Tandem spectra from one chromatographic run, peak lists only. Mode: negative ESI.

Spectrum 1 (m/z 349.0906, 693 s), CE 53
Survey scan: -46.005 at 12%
59.0810/491
91.9904/999
102.0109/651
117.0239/497
127.0758/511
152.0615/631
157.8002/592
219.8844/599
272.8327/667
281.2088/622
332.1727/634

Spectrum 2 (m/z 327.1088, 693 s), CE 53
61.9884/999
107.0681/952
112.9790/319
134.0507/753
152.0615/740
153.1586/337

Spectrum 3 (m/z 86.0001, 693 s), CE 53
78.7353/184
81.8922/162
86.0002/999

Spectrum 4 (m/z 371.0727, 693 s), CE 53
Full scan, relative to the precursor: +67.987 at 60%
81.9443/368
82.1064/361
91.9896/664
105.0520/736
126.0665/447
174.0425/999
255.9832/449

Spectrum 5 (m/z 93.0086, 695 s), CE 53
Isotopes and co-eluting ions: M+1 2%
65.0146/999
74.3410/534
74.5666/469

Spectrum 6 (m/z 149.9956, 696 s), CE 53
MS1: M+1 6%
60.0917/791
106.0058/762
147.8900/750
149.9959/999

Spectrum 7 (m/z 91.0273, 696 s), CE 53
62.6260/920
64.3056/846
76.1034/999

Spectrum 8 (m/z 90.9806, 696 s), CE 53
51.1910/940
52.1842/996
54.5771/777
67.4069/929
85.5792/999
86.6833/987

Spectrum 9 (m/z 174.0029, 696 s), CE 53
61.9884/999
91.9895/259
105.0530/93
145.8239/84
153.8266/87
155.9485/168

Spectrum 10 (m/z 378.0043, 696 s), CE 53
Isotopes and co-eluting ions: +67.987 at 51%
60.0745/196
105.0521/757
158.9308/292
174.0431/999
211.0215/308
243.1235/236
294.8122/268

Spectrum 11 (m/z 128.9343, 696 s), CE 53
59.1678/330
84.9438/999
91.9907/420
109.2390/336
112.5546/383
119.5501/337

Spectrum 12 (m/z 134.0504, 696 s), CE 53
88.0634/214
91.9905/268
107.0381/332
134.0493/999

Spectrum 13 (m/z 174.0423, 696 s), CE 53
51.0601/147
61.9882/999
69.9352/156
84.9945/134
115.9424/135
155.9477/225

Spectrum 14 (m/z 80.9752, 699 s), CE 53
50.9466/802
51.4000/832
61.3959/800
67.7500/898
75.5770/991
76.6399/999

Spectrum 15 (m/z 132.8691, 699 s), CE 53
68.9959/653
91.9921/251
112.9877/212
132.8694/999

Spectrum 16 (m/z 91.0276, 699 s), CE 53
58.3114/999
60.8218/885
61.9055/809
66.8433/960
87.5350/875

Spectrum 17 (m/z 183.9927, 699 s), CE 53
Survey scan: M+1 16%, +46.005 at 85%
68.9958/999
69.9992/649
79.0589/147
91.9924/163
112.9869/173
113.9904/223

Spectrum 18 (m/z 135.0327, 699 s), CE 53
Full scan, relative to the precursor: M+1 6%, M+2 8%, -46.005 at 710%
65.0148/523
65.9620/164
66.0099/226
89.0252/237
91.9924/233
92.0264/999
103.0729/166
135.0326/892

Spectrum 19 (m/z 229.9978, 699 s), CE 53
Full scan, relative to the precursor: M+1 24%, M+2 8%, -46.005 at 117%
68.9958/999
69.9993/299
91.9900/108
112.9876/130
113.9904/133
199.7859/115

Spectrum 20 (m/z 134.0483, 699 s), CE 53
81.0316/228
91.9914/272
94.0795/217
105.9265/240
107.0378/515
134.0488/999

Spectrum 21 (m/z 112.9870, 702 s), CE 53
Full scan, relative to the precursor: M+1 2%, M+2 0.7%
68.9959/999
112.9876/33

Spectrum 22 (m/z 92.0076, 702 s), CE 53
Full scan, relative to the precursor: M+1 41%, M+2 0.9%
50.7677/703
64.0997/858
64.4816/735
70.8051/884
77.9706/999

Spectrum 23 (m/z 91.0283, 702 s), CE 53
50.7252/838
53.7134/833
62.8047/902
68.2268/984
69.1391/999
75.6046/970

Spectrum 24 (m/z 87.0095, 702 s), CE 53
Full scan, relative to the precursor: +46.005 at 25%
55.6699/876
62.3049/859
82.9462/999

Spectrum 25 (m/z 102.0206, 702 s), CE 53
50.7598/688
54.2079/638
84.5162/713
90.3629/798
91.9909/999

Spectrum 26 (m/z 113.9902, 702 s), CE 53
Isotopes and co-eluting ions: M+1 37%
65.2502/933
79.1756/999
86.4954/957
101.8392/929

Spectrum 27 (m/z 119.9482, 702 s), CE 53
57.2460/94
61.5780/102
61.9883/999
85.5638/122
91.2640/145

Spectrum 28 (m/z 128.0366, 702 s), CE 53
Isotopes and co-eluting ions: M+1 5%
84.9440/999
91.9908/722
95.9601/728
99.5775/686
108.2888/631

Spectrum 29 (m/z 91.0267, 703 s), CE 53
51.9645/997
52.0061/849
54.9299/874
64.0083/999

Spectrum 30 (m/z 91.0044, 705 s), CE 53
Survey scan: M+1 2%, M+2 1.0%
56.1162/660
61.7940/832
88.4458/999

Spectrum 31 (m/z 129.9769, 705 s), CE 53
61.9884/999
91.9900/45

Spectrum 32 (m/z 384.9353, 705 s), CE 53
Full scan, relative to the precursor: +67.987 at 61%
63.0434/548
104.1333/667
112.9870/999
152.8942/694

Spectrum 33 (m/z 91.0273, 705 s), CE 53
59.1655/999
75.0022/997
79.7238/942

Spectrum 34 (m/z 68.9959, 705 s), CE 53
50.0354/808
52.6194/879
57.3491/999
66.9405/903

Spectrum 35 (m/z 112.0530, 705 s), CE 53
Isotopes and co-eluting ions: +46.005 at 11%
50.6859/371
59.8688/337
61.6007/466
83.3152/346
94.2807/349
99.2954/350
101.2966/410
103.9963/348
112.0531/999

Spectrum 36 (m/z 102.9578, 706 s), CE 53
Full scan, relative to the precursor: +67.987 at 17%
50.4523/317
91.2789/360
91.9921/999
98.4787/373
100.1847/330

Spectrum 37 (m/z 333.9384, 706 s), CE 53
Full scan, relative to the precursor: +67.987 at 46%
61.9883/999
91.9898/190
143.8494/115
313.2893/131

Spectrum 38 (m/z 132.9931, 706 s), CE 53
50.6707/149
52.7479/178
57.4523/178
60.4317/173
68.9958/999
71.9296/210
97.4491/242
98.2156/223
125.7919/193

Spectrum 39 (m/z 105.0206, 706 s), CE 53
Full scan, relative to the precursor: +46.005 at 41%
53.0221/249
57.2291/229
59.0138/999
64.0551/254
89.2761/292
97.2806/257
103.4843/270

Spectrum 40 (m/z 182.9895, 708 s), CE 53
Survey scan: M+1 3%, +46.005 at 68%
68.9958/999
112.9871/243

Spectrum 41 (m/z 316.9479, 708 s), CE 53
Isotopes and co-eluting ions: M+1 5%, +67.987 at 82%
62.6644/414
65.4693/388
71.5398/386
82.8296/364
91.3343/417
109.2553/433
112.9871/999
138.4962/374
152.2876/465
156.2192/475
165.9068/380
171.5382/491
242.3004/538

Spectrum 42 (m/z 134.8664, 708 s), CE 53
54.9883/129
65.0147/354
66.0098/150
89.0254/250
91.9916/190
92.0262/833
124.0670/140
134.8669/999

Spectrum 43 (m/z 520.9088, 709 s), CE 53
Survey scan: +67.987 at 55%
74.0339/485
91.9897/999
112.9877/572
189.0181/474
457.0761/540

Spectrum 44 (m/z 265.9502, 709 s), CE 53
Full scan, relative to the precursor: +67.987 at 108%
61.9883/999
91.9918/811
127.8684/207
211.1467/221

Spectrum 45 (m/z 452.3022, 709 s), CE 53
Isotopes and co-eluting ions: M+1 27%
82.9906/320
91.9895/999
91.9946/399
398.3360/398

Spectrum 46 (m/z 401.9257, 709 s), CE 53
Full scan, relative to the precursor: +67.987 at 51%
52.3337/137
56.8828/164
61.9883/999
67.1597/152
127.5378/175
172.6726/195
288.0688/236
385.4813/215

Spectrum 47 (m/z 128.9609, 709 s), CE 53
62.5397/765
74.1602/807
78.6956/901
79.6542/714
84.9441/876
103.0927/999

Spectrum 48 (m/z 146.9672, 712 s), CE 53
61.9883/999

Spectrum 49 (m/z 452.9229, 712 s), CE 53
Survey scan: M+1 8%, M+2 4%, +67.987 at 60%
50.9812/367
52.3595/389
58.7984/372
71.7203/453
72.1074/403
112.9871/999
158.3166/520
284.8676/528

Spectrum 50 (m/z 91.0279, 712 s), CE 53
53.5586/849
62.6121/892
70.7621/999
75.6396/854

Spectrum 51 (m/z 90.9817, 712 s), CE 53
53.9411/905
59.3434/871
67.5534/999
71.9839/975
75.6240/903

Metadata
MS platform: Thermo Q Exactive Orbitrap
Run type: blank
Data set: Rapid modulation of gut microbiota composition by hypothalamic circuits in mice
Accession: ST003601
